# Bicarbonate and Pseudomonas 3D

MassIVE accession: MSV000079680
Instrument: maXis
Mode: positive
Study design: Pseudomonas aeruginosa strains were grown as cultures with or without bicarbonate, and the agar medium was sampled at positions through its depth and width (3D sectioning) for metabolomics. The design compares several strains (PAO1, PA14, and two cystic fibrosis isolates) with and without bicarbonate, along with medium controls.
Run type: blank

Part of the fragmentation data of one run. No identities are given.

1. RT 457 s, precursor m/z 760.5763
158.912; 0.12
164.925; 0.10
178.124; 0.12
184.071; 1.00
185.072; 0.16
265.102; 0.13
265.229; 0.12
301.143; 0.10
306.869; 0.13
331.228; 0.10
341.200; 0.12
343.223; 0.11
347.267; 0.12
348.977; 0.10
379.176; 0.11
390.052; 0.10
395.181; 0.11
397.044; 0.10
399.146; 0.13
418.794; 0.12
421.985; 0.11
442.465; 0.11
445.086; 0.12
445.417; 0.10
453.051; 0.09
466.537; 0.10
486.286; 0.18
508.266; 0.12
517.422; 0.12
565.033; 0.12
616.495; 0.12
619.549; 0.09
634.516; 0.14
641.374; 0.10
687.231; 0.09
705.807; 0.14

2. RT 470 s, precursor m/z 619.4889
140.894; 0.10
152.980; 0.10
180.895; 0.10
184.888; 0.10
191.149; 0.11
201.989; 0.10
204.111; 0.11
224.019; 0.14
251.167; 0.09
252.924; 0.14
265.193; 0.14
277.173; 0.12
291.188; 0.16
296.861; 0.10
310.277; 0.12
318.216; 0.10
319.220; 0.17
321.238; 1.00
321.280; 0.11
322.240; 0.16
327.221; 0.10
333.708; 0.10
334.234; 0.10
335.227; 0.10
341.215; 0.10
341.267; 0.15
345.205; 0.11
347.219; 0.13
350.275; 0.13
355.146; 0.11
377.264; 0.18
385.379; 0.12
411.226; 0.10
415.275; 0.12
450.251; 0.10
573.347; 0.12

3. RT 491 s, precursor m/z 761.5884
142.957; 0.11
175.813; 0.10
184.074; 1.00
186.083; 0.10
205.114; 0.09
221.130; 0.09
224.051; 0.09
261.222; 0.09
279.013; 0.10
307.026; 0.09
307.271; 0.10
325.272; 0.09
329.213; 0.09
334.274; 0.09
336.269; 0.08
343.228; 0.19
346.205; 0.09
347.315; 0.13
349.259; 0.09
376.924; 0.08
387.118; 0.08
399.174; 0.09
421.443; 0.09
431.198; 0.09
457.042; 0.13
461.331; 0.12
469.143; 0.09
479.264; 0.10
481.023; 0.09
503.305; 0.08
508.567; 0.09
543.837; 0.10
559.354; 0.10
565.279; 0.10
610.086; 0.13
638.920; 0.09

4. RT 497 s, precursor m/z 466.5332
76.949; 0.16
118.047; 0.13
121.103; 0.12
124.092; 0.18
135.075; 0.10
140.074; 0.15
148.083; 0.10
195.066; 0.11
195.093; 0.12
202.009; 0.10
204.096; 0.09
205.154; 0.10
209.030; 0.14
224.099; 0.09
226.892; 0.10
237.083; 0.12
239.089; 0.10
245.192; 0.10
247.163; 0.11
247.213; 0.11
251.088; 0.11
272.877; 0.11
273.176; 0.10
273.222; 0.13
282.052; 0.10
299.055; 0.10
319.223; 0.10
321.215; 0.11
322.149; 0.09
325.175; 0.09
362.132; 0.13
363.249; 0.11
367.146; 0.10
379.285; 0.09
418.322; 0.11
466.533; 1.00

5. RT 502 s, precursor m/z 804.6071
97.100; 0.09
133.083; 0.23
141.161; 0.07
162.065; 0.06
177.118; 0.09
184.073; 1.00
197.220; 0.07
280.256; 0.07
292.207; 0.07
329.309; 0.07
340.312; 0.07
353.223; 0.07
363.253; 0.08
370.085; 0.07
378.334; 0.09
393.258; 0.08
395.252; 0.08
398.265; 0.06
406.803; 0.07
408.742; 0.07
419.062; 0.07
456.154; 0.07
473.149; 0.08
479.380; 0.08
489.280; 0.07
494.141; 0.07
510.038; 0.08
535.395; 0.08
564.353; 0.06
608.289; 0.06
619.553; 0.07
660.585; 0.09
662.609; 0.07
705.426; 0.06
729.416; 0.06
789.598; 0.06

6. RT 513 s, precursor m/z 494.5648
95.087; 0.14
101.071; 0.09
105.042; 0.10
126.969; 0.08
141.101; 0.10
162.909; 0.12
167.045; 0.09
167.109; 0.11
169.083; 0.10
177.112; 0.14
184.070; 0.10
196.064; 0.08
199.957; 0.11
219.136; 0.09
221.982; 0.10
255.148; 0.11
258.273; 0.08
267.129; 0.08
292.238; 0.10
333.304; 0.16
358.201; 0.09
359.342; 0.09
378.116; 0.10
379.873; 0.08
390.363; 0.08
397.773; 0.13
425.123; 0.10
438.959; 0.09
447.303; 0.10
448.228; 0.11
469.199; 0.09
478.836; 0.09
492.243; 0.09
492.292; 0.10
492.738; 0.09
494.565; 1.00

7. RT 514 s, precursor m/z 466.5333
125.132; 0.07
169.019; 0.11
170.101; 0.07
177.016; 0.09
177.133; 0.11
183.033; 0.09
183.060; 0.10
184.075; 0.08
189.006; 0.08
199.025; 0.09
205.066; 0.08
223.094; 0.09
234.093; 0.10
242.284; 0.15
245.148; 0.08
264.271; 0.09
267.106; 0.08
271.248; 0.07
282.951; 0.09
283.141; 0.07
288.248; 0.12
291.273; 0.09
298.283; 0.09
313.988; 0.07
320.101; 0.09
325.146; 0.08
330.219; 0.08
340.198; 0.08
342.137; 0.08
345.018; 0.08
365.799; 0.10
401.271; 0.09
419.274; 0.11
419.351; 0.08
419.424; 0.08
466.531; 1.00

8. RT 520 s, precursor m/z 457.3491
90.975; 0.15
98.066; 0.15
111.061; 0.11
119.081; 0.11
142.945; 0.11
145.058; 0.13
163.094; 0.10
196.122; 0.13
199.078; 0.10
219.139; 0.12
235.110; 0.15
238.226; 0.13
247.091; 0.10
249.173; 0.13
256.162; 0.12
262.996; 0.09
285.216; 0.10
287.797; 0.10
291.114; 0.14
309.976; 0.09
313.313; 0.14
316.010; 0.13
333.018; 0.16
338.229; 0.09
343.245; 0.13
345.192; 0.11
372.291; 0.09
387.125; 0.11
387.317; 0.09
395.402; 0.13
398.269; 0.14
405.301; 0.12
413.296; 0.13
417.359; 0.09
454.525; 0.12
457.353; 1.00

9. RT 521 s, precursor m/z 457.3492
95.062; 0.15
95.083; 0.11
106.063; 0.13
109.103; 0.12
131.083; 0.15
141.830; 0.11
149.132; 0.12
157.076; 0.12
178.915; 0.11
205.043; 0.09
206.101; 0.12
223.124; 0.10
225.219; 0.10
229.132; 0.14
229.894; 0.11
247.210; 0.11
256.121; 0.11
259.110; 0.11
265.109; 0.14
275.241; 0.14
305.992; 0.11
318.212; 0.12
325.143; 0.14
329.234; 0.11
340.320; 0.10
343.225; 0.18
347.297; 0.11
352.357; 0.14
369.187; 0.11
375.275; 0.10
379.254; 0.10
393.330; 0.12
397.302; 0.09
452.062; 0.11
455.170; 0.10
457.351; 1.00

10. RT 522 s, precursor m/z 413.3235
145.060; 0.08
153.051; 0.10
155.092; 0.11
163.115; 0.10
165.160; 0.09
173.065; 0.12
177.096; 0.09
178.174; 0.10
179.179; 0.07
181.159; 0.08
187.008; 0.08
189.126; 0.11
199.028; 0.09
207.144; 0.08
211.154; 0.11
216.107; 0.08
230.111; 0.10
233.018; 0.12
236.120; 0.08
260.190; 0.14
270.163; 0.08
271.311; 0.09
273.022; 0.08
297.145; 0.10
299.246; 0.07
303.269; 0.09
313.204; 0.07
331.297; 0.08
365.154; 0.09
369.245; 0.07
369.294; 0.08
377.402; 0.09
391.251; 0.08
411.256; 0.09
411.472; 0.08
413.324; 1.00

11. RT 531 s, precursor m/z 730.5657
89.058; 0.10
100.080; 0.06
111.115; 0.09
124.995; 0.07
133.088; 0.25
141.165; 0.12
175.131; 0.07
177.118; 0.06
184.074; 1.00
185.072; 0.07
196.111; 0.06
221.141; 0.07
222.136; 0.06
256.270; 0.06
315.166; 0.07
320.265; 0.06
333.007; 0.08
337.272; 0.08
343.226; 0.08
356.008; 0.07
375.287; 0.06
376.291; 0.06
377.267; 0.08
396.834; 0.06
401.126; 0.06
403.285; 0.06
423.301; 0.06
427.247; 0.08
444.944; 0.08
445.338; 0.06
493.404; 0.06
496.783; 0.06
533.305; 0.08
669.499; 0.07
714.554; 0.08
730.571; 0.14

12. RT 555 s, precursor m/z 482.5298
107.049; 0.12
116.053; 0.24
116.109; 0.13
121.096; 0.13
127.097; 0.15
131.001; 0.15
165.052; 0.19
172.113; 0.13
179.964; 0.14
184.896; 0.19
208.094; 0.13
226.251; 0.27
227.255; 0.14
230.135; 0.13
240.265; 0.13
247.166; 0.16
254.283; 0.13
261.162; 0.19
286.308; 0.13
287.150; 0.23
305.023; 0.17
329.267; 0.13
338.394; 0.22
366.165; 0.13
395.363; 0.16
399.238; 0.14
417.376; 0.15
419.360; 0.17
437.129; 0.19
439.355; 0.13
464.527; 0.16
465.519; 0.26
466.529; 0.21
480.169; 0.17
480.547; 0.33
482.529; 1.00

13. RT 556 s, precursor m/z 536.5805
107.966; 0.12
111.086; 0.19
141.128; 0.11
155.144; 0.12
168.087; 0.15
170.000; 0.13
213.120; 0.13
221.219; 0.14
239.215; 0.11
242.984; 0.14
253.105; 0.14
264.273; 0.19
268.922; 0.13
270.149; 0.11
282.280; 0.13
284.290; 0.12
286.316; 0.13
293.173; 0.12
293.241; 0.12
298.953; 0.14
300.292; 0.15
307.193; 0.13
311.299; 0.16
354.214; 0.12
355.228; 0.18
377.120; 0.14
387.290; 0.11
387.368; 0.13
390.296; 0.18
413.102; 0.13
418.448; 0.11
487.795; 0.14
493.206; 0.11
520.579; 0.13
533.323; 0.16
536.574; 1.00

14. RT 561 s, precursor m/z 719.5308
56.078; 0.12
100.120; 0.12
117.062; 0.14
118.045; 0.11
148.892; 0.10
165.909; 0.11
177.109; 0.12
184.071; 1.00
185.078; 0.12
251.163; 0.11
305.203; 0.12
319.262; 0.11
325.196; 0.10
335.154; 0.11
337.181; 0.10
342.317; 0.09
351.175; 0.11
361.195; 0.10
385.188; 0.10
391.333; 0.09
392.282; 0.09
406.318; 0.09
415.108; 0.11
419.241; 0.09
443.147; 0.12
510.581; 0.11
519.350; 0.11
523.272; 0.13
535.414; 0.10
540.379; 0.13
577.515; 0.10
578.520; 0.09
578.728; 0.10
665.494; 0.09
716.323; 0.11
719.527; 0.22

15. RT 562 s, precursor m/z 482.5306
85.099; 0.10
101.057; 0.08
112.016; 0.07
119.090; 0.08
140.145; 0.08
157.121; 0.08
169.032; 0.07
189.088; 0.07
201.033; 0.07
213.125; 0.07
222.187; 0.07
229.267; 0.08
231.237; 0.07
239.086; 0.07
241.193; 0.08
254.283; 0.24
256.299; 0.08
257.248; 0.07
258.279; 0.15
260.276; 0.07
268.906; 0.08
282.319; 0.11
283.316; 0.08
287.029; 0.11
298.754; 0.09
301.247; 0.09
318.989; 0.07
331.315; 0.08
351.339; 0.08
391.369; 0.08
401.342; 0.09
403.364; 0.09
464.524; 0.10
480.552; 0.28
480.585; 0.13
482.531; 1.00

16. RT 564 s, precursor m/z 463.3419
97.102; 0.59
101.073; 0.79
107.094; 0.93
111.082; 0.69
125.074; 1.00
137.142; 0.63
139.088; 0.58
139.116; 0.48
142.086; 0.64
165.017; 0.46
165.111; 0.54
166.101; 0.45
190.998; 0.54
191.106; 0.55
204.969; 0.49
205.120; 0.65
208.996; 0.49
228.765; 0.70
233.984; 0.45
242.285; 0.47
265.129; 0.66
300.799; 0.48
316.233; 0.49
319.203; 0.66
329.329; 0.59
335.300; 0.75
347.253; 0.53
361.271; 0.72
385.317; 0.49
403.395; 0.53
409.306; 0.67
412.323; 0.54
413.341; 0.52
415.324; 0.81
419.238; 0.87
460.389; 0.62

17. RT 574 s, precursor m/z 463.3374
95.088; 0.67
98.984; 0.70
125.068; 0.47
149.135; 0.44
153.135; 0.42
157.081; 0.54
160.009; 0.61
165.132; 0.41
167.084; 0.60
171.103; 0.43
173.203; 0.44
202.031; 0.43
209.111; 0.42
222.978; 0.44
232.084; 0.63
236.010; 0.41
237.110; 0.39
242.166; 0.44
242.287; 0.49
244.094; 0.56
270.315; 1.00
285.142; 0.52
305.210; 0.59
306.190; 0.62
333.115; 0.55
337.115; 0.44
358.314; 0.42
374.380; 0.48
415.315; 0.40
417.324; 0.47
419.128; 0.42
434.042; 0.45
445.401; 0.55
461.285; 0.41
461.366; 0.84
463.333; 0.41

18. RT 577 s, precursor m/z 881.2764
116.051; 0.05
118.051; 0.05
156.049; 0.05
166.109; 0.06
172.115; 0.09
173.114; 0.06
184.073; 0.05
202.031; 0.05
204.088; 0.05
225.106; 0.05
268.267; 0.05
270.019; 0.06
279.823; 0.07
284.927; 0.05
294.144; 0.06
297.200; 0.05
305.994; 0.05
314.285; 0.05
371.218; 0.05
395.236; 0.05
425.143; 0.05
457.913; 0.06
468.553; 0.05
471.104; 1.00
472.110; 0.37
473.104; 0.89
473.194; 0.10
474.106; 0.12
475.100; 0.16
475.272; 0.05
476.113; 0.05
601.387; 0.06
603.533; 0.13
605.544; 0.05
800.258; 0.05
879.736; 0.05

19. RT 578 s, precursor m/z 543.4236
83.084; 0.18
101.970; 0.11
125.097; 0.10
155.104; 0.12
162.945; 0.12
172.111; 0.14
188.105; 0.10
195.171; 0.11
202.030; 0.14
217.090; 0.10
243.033; 0.13
247.247; 0.11
249.157; 0.09
251.239; 0.09
253.994; 0.11
256.257; 0.10
257.092; 0.10
260.238; 0.12
268.300; 0.13
270.891; 0.11
273.170; 0.10
287.207; 0.16
294.188; 0.09
320.304; 0.09
347.300; 0.11
359.282; 0.09
371.693; 0.10
375.292; 0.09
399.218; 0.09
417.335; 0.12
426.760; 0.10
473.108; 0.09
480.360; 0.09
511.282; 0.10
541.366; 0.09
543.426; 1.00

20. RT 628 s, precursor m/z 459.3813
109.103; 0.17
125.084; 0.20
129.093; 0.16
139.111; 0.12
151.071; 0.13
164.081; 0.11
167.146; 0.12
177.065; 0.10
195.083; 0.11
208.026; 0.13
225.041; 0.12
226.059; 0.10
241.088; 0.10
257.179; 0.11
263.958; 0.10
265.187; 0.14
292.259; 0.13
321.237; 0.10
342.263; 0.15
384.195; 0.10
385.259; 0.12
386.270; 0.11
389.331; 0.13
397.199; 0.10
399.167; 0.17
399.282; 0.12
413.220; 0.10
415.289; 0.17
415.361; 0.14
417.332; 0.14
420.126; 0.17
457.251; 0.13
457.285; 0.21
457.354; 0.29
457.463; 0.18
459.380; 1.00
